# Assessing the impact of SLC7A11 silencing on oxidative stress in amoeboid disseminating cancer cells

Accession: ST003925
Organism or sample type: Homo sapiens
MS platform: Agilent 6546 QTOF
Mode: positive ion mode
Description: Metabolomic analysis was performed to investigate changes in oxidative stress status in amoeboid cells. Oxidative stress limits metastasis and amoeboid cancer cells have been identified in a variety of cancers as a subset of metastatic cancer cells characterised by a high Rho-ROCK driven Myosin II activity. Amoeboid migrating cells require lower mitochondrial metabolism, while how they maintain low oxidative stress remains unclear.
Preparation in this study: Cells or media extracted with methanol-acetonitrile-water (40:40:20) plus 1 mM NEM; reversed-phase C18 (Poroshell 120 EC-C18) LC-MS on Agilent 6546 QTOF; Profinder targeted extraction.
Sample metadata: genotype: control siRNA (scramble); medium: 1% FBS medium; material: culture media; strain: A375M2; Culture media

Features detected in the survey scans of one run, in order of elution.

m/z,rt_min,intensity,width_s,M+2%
587.298,16.96,5.6e3,17,-
374.323,16.98,3.0e4,6,-
340.353,16.98,1.7e4,7,-
546.347,16.98,6.7e3,48,-
255.230,16.98,5.7e3,5,-
519.172,16.99,6.5e3,5,-
277.175,17.01,7.7e3,10,-
365.311,17.03,2.5e4,5,-
343.329,17.03,6.7e3,5,-
451.160,17.04,3.5e4,5,10
449.145,17.04,1.3e4,6,-
393.305,17.04,1.3e4,7,-
371.323,17.04,1.3e4,6,-
879.711,17.04,8.4e3,6,-
268.261,17.04,6.3e3,9,-
537.204,17.04,5.9e3,6,-
118.085,17.06,8.5e3,114,-
242.282,17.09,3.5e4,8,-
513.261,17.13,6.8e3,15,-
467.273,17.13,5.7e3,5,-
258.277,17.14,1.8e4,6,-
555.377,17.14,1.4e4,14,-
456.194,17.16,8.2e3,11,-
355.242,17.16,5.5e3,8,-
373.159,17.18,1.3e4,6,-
104.106,17.18,7.0e3,47,-
319.055,17.19,1.9e4,8,17
569.379,17.19,6.3e3,13,-
315.153,17.21,5.4e3,8,-
507.194,17.23,1.3e4,7,-
256.298,17.24,9.9e3,5,-
342.370,17.26,2.2e4,5,-
951.591,17.28,2.3e4,6,30
967.582,17.28,7.3e3,7,-
415.207,17.28,6.3e3,6,-
827.462,17.28,5.3e3,5,-
400.338,17.29,9.9e3,5,-
905.726,17.31,5.7e3,5,-
391.326,17.33,1.5e4,5,-
617.243,17.34,2.5e4,9,11
359.143,17.34,7.8e3,6,-
555.374,17.36,1.6e4,8,-
340.355,17.38,2.2e4,6,-
329.133,17.39,1.2e4,5,-
803.542,17.39,5.6e3,13,-
395.164,17.41,1.8e4,13,-
475.320,17.43,7.9e3,65,-
339.152,17.44,9.4e3,7,-
256.261,17.44,8.7e3,37,-
266.282,17.44,8.0e3,6,-
393.148,17.44,7.5e3,7,-
163.073,17.46,7.9e3,6,-
476.354,17.46,5.9e3,6,-
339.117,17.48,2.7e4,7,12
241.141,17.48,1.1e4,6,-
269.136,17.48,8.8e3,6,-
107.084,17.48,8.7e3,6,-
135.079,17.48,8.0e3,6,-
469.142,17.48,6.6e3,6,-
329.227,17.48,6.0e3,9,-
209.115,17.48,5.5e3,10,-
453.169,17.49,2.1e4,6,-
305.281,17.49,1.2e4,34,-
181.120,17.49,6.8e3,6,-
429.184,17.53,5.4e3,45,-
321.128,17.54,2.6e4,6,-
417.140,17.54,1.5e4,6,-
409.180,17.56,1.7e4,11,-
242.914,17.56,6.2e3,209,-
493.242,17.56,6.0e3,7,-
963.498,17.58,8.4e3,6,-
427.168,17.58,6.7e3,19,-
264.896,17.58,6.2e3,150,-
351.175,17.58,5.6e3,8,-
335.216,17.59,8.7e3,25,-
555.387,17.61,1.4e4,52,-
471.230,17.61,1.0e4,5,-
194.116,17.61,8.5e3,6,-
919.471,17.63,2.7e4,6,19
343.149,17.63,7.8e3,9,-
307.073,17.64,7.9e3,6,-
787.506,17.64,7.0e3,12,-
821.481,17.64,5.4e3,6,-
760.583,17.64,5.2e3,6,-
426.355,17.66,1.1e4,5,-
318.313,17.66,8.8e3,6,-
449.146,17.66,6.4e3,6,-
771.514,17.68,2.9e4,9,25
411.195,17.68,2.8e4,17,8
913.546,17.68,1.3e4,6,33
235.131,17.68,1.3e4,10,-
273.086,17.68,7.5e3,8,-
647.386,17.68,7.0e3,9,-
355.299,17.68,5.1e3,9,-
281.293,17.69,5.6e3,5,-
377.164,17.69,5.4e3,6,-
371.143,17.71,5.4e3,11,-
1054.818,17.73,7.0e3,15,-
307.222,17.74,7.0e3,10,-
421.215,17.74,5.2e3,5,-
451.190,17.76,8.7e3,6,-
249.108,17.76,8.2e3,6,-
423.196,17.78,8.6e3,6,-
539.205,17.79,2.3e4,7,-
555.179,17.79,7.1e3,5,-
315.154,17.81,1.5e4,7,-
310.233,17.81,1.5e4,7,-
342.370,17.81,7.4e3,6,-
824.635,17.81,7.2e3,6,-
340.374,17.83,5.2e3,50,-
682.350,17.84,9.2e3,5,-
407.164,17.86,1.3e4,6,-
760.577,17.93,6.6e3,62,-
583.266,17.94,5.2e3,6,-
337.232,17.96,1.1e4,9,-
507.217,17.96,6.8e3,10,-
507.214,17.98,5.6e3,18,-
493.243,17.99,1.2e4,6,-
457.150,17.99,5.8e3,6,-
963.497,18.01,2.3e4,6,18
300.288,18.03,7.2e3,9,-
471.230,18.04,1.1e4,6,-
425.283,18.04,8.9e3,11,-
525.227,18.06,2.5e4,13,9
381.258,18.06,2.1e4,7,-
539.242,18.06,1.4e4,7,13
935.445,18.06,5.8e3,6,46
556.385,18.06,5.6e3,19,-
520.247,18.09,1.1e4,5,-
268.297,18.09,8.5e3,6,-
335.219,18.11,5.2e3,6,-
451.170,18.13,1.0e4,7,-
944.664,18.13,7.8e3,9,-
430.386,18.13,6.4e3,12,-
580.336,18.14,7.3e3,6,-
495.216,18.16,2.8e4,6,11
303.154,18.16,9.6e3,11,-
283.261,18.21,3.7e4,5,-
601.249,18.21,2.1e4,6,-
303.060,18.21,6.8e3,8,-
337.102,18.24,2.3e4,6,-
523.211,18.24,7.3e3,6,-
149.058,18.24,5.8e3,6,-
167.069,18.26,2.8e4,8,-
853.511,18.26,1.9e4,6,21
147.079,18.26,1.2e4,6,-
729.384,18.26,9.1e3,6,-
337.159,18.26,7.8e3,15,-
384.092,18.26,6.9e3,6,-
556.382,18.26,5.9e3,21,-
323.157,18.28,2.2e4,6,-
839.282,18.28,1.2e4,7,22
121.027,18.28,7.9e3,8,-
339.175,18.29,1.3e4,18,-
282.277,18.31,1.4e4,29,-
599.233,18.31,7.8e3,6,-
407.164,18.34,1.1e4,7,-
277.177,18.34,7.0e3,8,-
312.360,18.36,3.6e4,6,-
929.670,18.36,3.1e4,74,-
221.115,18.36,5.8e3,7,-
673.207,18.36,5.1e3,5,-
103.954,18.38,1.2e4,155,-
429.237,18.39,3.5e4,62,-
372.362,18.39,1.5e4,56,-
805.543,18.39,6.8e3,49,-
389.168,18.39,6.6e3,7,-
423.195,18.41,2.0e4,12,-
309.277,18.41,1.4e4,5,-
365.191,18.41,7.4e3,6,-
400.339,18.41,7.2e3,5,-
251.235,18.41,5.6e3,38,-
337.072,18.43,7.5e3,5,-
372.344,18.44,2.2e4,6,-
430.240,18.44,9.6e3,66,-
415.269,18.46,1.7e4,71,-
930.670,18.46,1.1e4,67,-
653.357,18.46,7.7e3,6,-
943.654,18.49,1.3e4,69,26
574.457,18.49,5.7e3,53,-
397.159,18.51,6.1e3,6,-
186.220,18.54,2.0e4,6,-
609.331,18.56,2.4e4,6,-
339.248,18.58,6.8e3,6,-
1070.784,18.58,5.7e3,43,-
226.949,18.59,9.4e3,129,-
556.386,18.59,6.0e3,17,-
555.367,18.61,3.5e4,69,-
353.133,18.63,1.3e4,6,-
571.359,18.64,7.0e3,146,-
209.152,18.68,1.0e4,7,-
556.367,18.68,1.0e4,92,-
416.370,18.69,1.6e4,6,-
358.347,18.73,5.5e3,32,-
387.268,18.74,6.7e3,6,-
556.379,18.76,8.0e3,25,-
317.205,18.76,5.5e3,10,-
299.217,18.76,5.3e3,10,-
1070.807,18.78,5.8e3,11,-
105.953,18.78,5.4e3,139,-
1055.794,18.79,8.0e3,32,-
391.281,18.81,1.3e4,66,-
381.143,18.81,6.7e3,6,-
388.385,18.81,5.5e3,16,-
393.206,18.83,6.4e3,130,-
479.257,18.83,5.2e3,6,-
149.022,18.84,2.6e4,61,-
365.112,18.84,1.7e4,6,-
323.120,18.86,2.2e4,5,-
301.139,18.86,1.1e4,44,-
397.138,18.86,6.1e3,5,-
413.191,18.88,1.9e4,5,-
481.254,18.88,7.0e3,91,-
305.206,18.88,5.3e3,29,-
119.085,18.91,6.8e3,6,-
481.400,18.91,6.2e3,8,-
885.516,18.93,3.5e4,6,21
147.079,18.93,2.0e4,6,-
547.247,18.93,6.7e3,6,-
901.509,18.93,6.1e3,6,-
761.585,18.93,5.5e3,5,-
369.381,18.94,6.8e3,15,-
352.350,18.94,6.0e3,11,-
347.180,18.96,1.0e4,8,-
475.321,18.98,1.7e4,9,-
498.303,18.98,8.0e3,7,-
457.150,18.99,7.1e3,6,-
251.123,18.99,5.1e3,8,-
311.292,19.03,2.0e4,6,-
351.175,19.03,1.3e4,15,-
556.452,19.03,1.1e4,6,-
426.339,19.03,6.5e3,8,-
313.232,19.04,6.3e3,10,-
333.313,19.04,5.8e3,66,-
556.389,19.06,8.1e3,39,-
472.227,19.06,5.6e3,5,-
200.199,19.08,6.0e3,9,-
241.176,19.08,5.4e3,5,-
354.406,19.09,7.0e3,5,-
255.191,19.09,6.5e3,7,-
299.217,19.11,2.4e4,7,-
428.370,19.13,6.4e3,6,-
400.390,19.14,5.8e3,11,-
556.400,19.14,5.5e3,7,-
400.376,19.16,3.7e4,6,-
439.227,19.18,9.5e3,18,-
353.190,19.18,5.5e3,22,-
413.336,19.21,5.5e3,27,-
582.310,19.21,5.3e3,7,-
289.152,19.23,3.7e4,7,-
319.222,19.23,1.6e4,10,-
465.242,19.23,7.4e3,6,-
539.440,19.23,5.5e3,28,-
1051.857,19.24,1.2e4,8,-
497.218,19.24,7.2e3,5,-
335.254,19.24,5.4e3,7,-
517.409,19.24,5.3e3,33,-
641.309,19.26,1.7e4,15,-
451.227,19.26,1.4e4,5,-
431.312,19.28,1.0e4,7,-
444.402,19.28,6.6e3,6,-
458.349,19.28,5.5e3,11,-
345.165,19.30,1.8e4,6,-
241.120,19.33,1.6e4,5,-
213.126,19.33,1.4e4,6,-
273.146,19.33,1.1e4,8,-
305.172,19.33,8.7e3,12,-
157.100,19.33,5.2e3,6,-
351.133,19.35,2.6e4,5,-
243.134,19.35,1.9e4,7,-
865.534,19.35,1.1e4,6,33
1084.778,19.35,8.7e3,51,-
866.535,19.36,6.8e3,7,-
245.151,19.38,5.5e3,19,-
315.154,19.38,5.4e3,17,-
199.110,19.40,1.4e4,5,-
143.084,19.40,1.0e4,7,-
219.173,19.40,6.3e3,8,-
389.393,19.41,1.4e4,5,-
556.367,19.41,8.4e3,15,-
1052.860,19.41,8.1e3,13,-
564.338,19.41,6.5e3,12,-
227.105,19.41,6.2e3,7,-
413.190,19.41,5.4e3,9,-
445.310,19.43,7.6e3,15,-
539.440,19.43,6.5e3,18,-
584.484,19.45,1.1e4,6,-
415.206,19.45,8.0e3,8,-
564.332,19.46,7.8e3,13,-
419.201,19.46,6.4e3,10,-
189.126,19.50,1.1e4,7,-
1051.855,19.50,1.1e4,8,-
567.273,19.51,2.0e4,8,-
249.183,19.51,1.4e4,7,-
493.237,19.51,1.3e4,7,-
601.351,19.51,5.4e3,57,-
352.243,19.53,2.6e4,6,-
567.274,19.53,2.6e4,8,-
313.232,19.53,1.3e4,16,-
866.645,19.53,6.1e3,5,-
357.258,19.55,1.3e4,15,-
537.359,19.56,6.8e3,11,-
465.243,19.58,2.4e4,6,-
735.566,19.58,5.3e3,36,-
471.290,19.60,6.7e3,8,-
577.200,19.60,5.9e3,4,-
556.271,19.60,5.8e3,4,-
340.391,19.61,3.3e4,6,-
294.204,19.61,2.9e4,7,-
315.133,19.61,2.4e4,7,-
235.131,19.61,2.2e4,8,-
203.105,19.61,1.9e4,8,-
813.562,19.61,1.2e4,8,26
179.105,19.61,1.0e4,7,-
575.330,19.61,9.6e3,7,-
595.238,19.61,5.7e3,8,-
570.380,19.61,5.3e3,34,-
161.095,19.63,3.4e4,7,-
277.178,19.63,2.0e4,8,-
435.196,19.63,1.0e4,6,-
322.235,19.63,7.0e3,8,-
175.110,19.63,6.0e3,5,-
209.152,19.63,5.1e3,6,-
607.239,19.65,1.8e4,6,-
1052.860,19.68,7.7e3,13,-
460.412,19.68,6.6e3,7,-
381.143,19.70,5.9e3,8,-
801.491,19.70,5.8e3,6,-
451.227,19.71,7.9e3,15,-
537.362,19.71,7.1e3,7,-
479.258,19.76,1.8e4,5,-
757.465,19.76,7.6e3,6,-
530.420,19.76,6.6e3,4,-
452.516,19.76,5.9e3,4,-
399.234,19.78,1.2e4,6,-
416.261,19.78,1.1e4,5,-
437.191,19.78,1.1e4,5,-
458.282,19.78,8.1e3,5,-
497.211,19.80,1.4e4,5,-
713.440,19.80,1.2e4,5,-
388.387,19.80,7.4e3,8,-
708.484,19.80,5.3e3,8,-
395.204,19.81,2.5e4,5,-
505.180,19.81,2.4e4,5,13
526.273,19.81,1.2e4,5,-
225.110,19.81,9.4e3,5,-
467.224,19.81,6.9e3,5,-
565.294,19.81,6.4e3,6,-
365.133,19.83,2.3e4,11,-
1019.602,19.83,1.4e4,7,35
512.282,19.83,8.0e3,5,-
1163.736,19.83,6.3e3,14,-
565.228,19.85,9.6e3,9,-
669.413,19.86,1.5e4,6,-
519.410,19.86,1.5e4,5,-
593.289,19.90,1.0e4,6,-
626.391,19.90,8.2e3,5,-
475.227,19.91,2.7e4,6,-
529.425,19.93,1.3e4,4,-
511.190,19.93,1.1e4,5,-
445.253,19.93,9.7e3,7,-
